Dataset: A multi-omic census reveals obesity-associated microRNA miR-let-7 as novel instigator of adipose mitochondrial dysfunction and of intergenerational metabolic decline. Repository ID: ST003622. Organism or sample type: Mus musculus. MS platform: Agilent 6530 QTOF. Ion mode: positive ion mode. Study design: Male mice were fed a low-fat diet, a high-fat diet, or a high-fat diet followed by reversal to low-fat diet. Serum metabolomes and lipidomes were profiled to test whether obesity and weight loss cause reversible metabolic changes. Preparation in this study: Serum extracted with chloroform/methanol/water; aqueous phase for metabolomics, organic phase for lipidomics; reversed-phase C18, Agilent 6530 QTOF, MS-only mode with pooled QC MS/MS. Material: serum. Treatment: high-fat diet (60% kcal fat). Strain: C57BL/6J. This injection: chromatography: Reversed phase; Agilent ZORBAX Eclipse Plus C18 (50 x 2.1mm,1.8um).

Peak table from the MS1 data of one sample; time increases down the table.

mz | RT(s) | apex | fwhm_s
573.198 | 312 | 1.6e3 | 2
587.162 | 313 | 3.5e3 | 3
586.299 | 313 | 8.5e2 | 2
144.980 | 314 | 8.8e2 | 3
631.189 | 314 | 4.1e3 | 3
417.132 | 314 | 1.0e3 | 5
625.169 | 315 | 2.1e3 | 3
395.146 | 315 | 1.6e3 | 7
313.092 | 315 | 1.1e3 | 2
591.281 | 315 | 9.0e2 | 2
158.003 | 315 | 8.7e2 | 7
232.096 | 316 | 8.2e2 | 2
616.491 | 316 | 1.1e3 | 3
669.190 | 316 | 9.0e2 | 2
675.216 | 317 | 2.9e3 | 2
245.117 | 317 | 7.9e2 | 2
1000.505 | 317 | 1.5e3 | 3
999.752 | 317 | 1.0e3 | 2
417.128 | 318 | 9.2e2 | 10
719.242 | 319 | 9.8e2 | 2
395.155 | 319 | 1.0e3 | 2
182.986 | 319 | 7.1e2 | 3
741.284 | 320 | 2.8e3 | 3
182.982 | 320 | 7.2e2 | 10
122.053 | 321 | 1.9e3 | 16
363.160 | 321 | 1.2e3 | 3
385.176 | 322 | 2.2e3 | 2
382.698 | 322 | 2.0e3 | 2
200.128 | 322 | 1.9e3 | 3
588.279 | 322 | 1.9e3 | 6
395.145 | 322 | 9.8e2 | 3
165.089 | 322 | 7.8e2 | 2
183.101 | 322 | 4.2e3 | 2
205.084 | 322 | 3.3e3 | 2
246.242 | 322 | 2.6e3 | 2
785.311 | 322 | 1.2e3 | 2
205.082 | 322 | 2.2e3 | 3
505.179 | 322 | 1.5e3 | 4
89.059 | 322 | 1.0e3 | 2
808.406 | 323 | 2.4e3 | 3
121.167 | 323 | 7.1e2 | 3
404.710 | 323 | 2.1e3 | 3
813.363 | 323 | 2.0e3 | 2
116.071 | 323 | 1.1e3 | 3
418.178 | 323 | 7.2e2 | 4
346.127 | 323 | 1.9e3 | 2
549.208 | 324 | 1.7e3 | 3
682.294 | 324 | 8.0e2 | 2
426.726 | 324 | 1.3e3 | 2
212.168 | 324 | 1.2e3 | 2
262.238 | 324 | 8.8e2 | 2
140.067 | 324 | 7.5e2 | 7
230.176 | 325 | 2.2e3 | 1
171.149 | 325 | 1.1e3 | 2
151.111 | 325 | 8.9e2 | 2
143.034 | 325 | 1.0e3 | 23
125.986 | 325 | 1.0e3 | 12
241.180 | 326 | 9.5e2 | 2
133.086 | 326 | 2.9e3 | 2
209.117 | 326 | 1.0e3 | 1
89.059 | 327 | 1.6e3 | 2
281.173 | 327 | 7.4e2 | 3
844.424 | 328 | 1.1e3 | 2
585.269 | 328 | 2.3e3 | 2
253.045 | 328 | 1.5e3 | 2
461.153 | 328 | 8.9e2 | 3
345.051 | 328 | 7.6e2 | 2
304.027 | 329 | 1.8e3 | 2
793.335 | 329 | 1.2e3 | 1
147.078 | 329 | 8.7e2 | 2
164.027 | 329 | 8.3e2 | 2
60.044 | 330 | 9.3e2 | 3
202.143 | 331 | 2.4e3 | 2
314.212 | 331 | 1.1e3 | 2
258.133 | 331 | 4.2e3 | 2
241.108 | 331 | 1.9e3 | 2
103.956 | 331 | 9.4e2 | 3
263.087 | 331 | 3.2e3 | 2
205.085 | 331 | 1.6e3 | 2
77.039 | 332 | 2.8e3 | 7
122.059 | 332 | 2.2e3 | 5
190.086 | 332 | 1.6e3 | 2
121.139 | 332 | 1.5e3 | 2
60.045 | 332 | 1.4e3 | 10
147.080 | 332 | 1.2e3 | 5
105.044 | 332 | 8.3e2 | 9
158.003 | 333 | 1.3e3 | 6
207.064 | 333 | 1.4e3 | 2
623.244 | 333 | 2.4e3 | 1
285.136 | 333 | 1.5e3 | 2
329.098 | 333 | 9.4e2 | 2
203.071 | 334 | 1.3e3 | 2
143.036 | 334 | 9.9e2 | 3
125.984 | 336 | 1.1e3 | 7
373.125 | 336 | 1.2e3 | 3
491.287 | 336 | 3.5e3 | 2
226.143 | 336 | 1.8e3 | 2
102.129 | 336 | 7.8e2 | 6
300.199 | 337 | 8.5e2 | 1
411.141 | 337 | 7.6e2 | 2
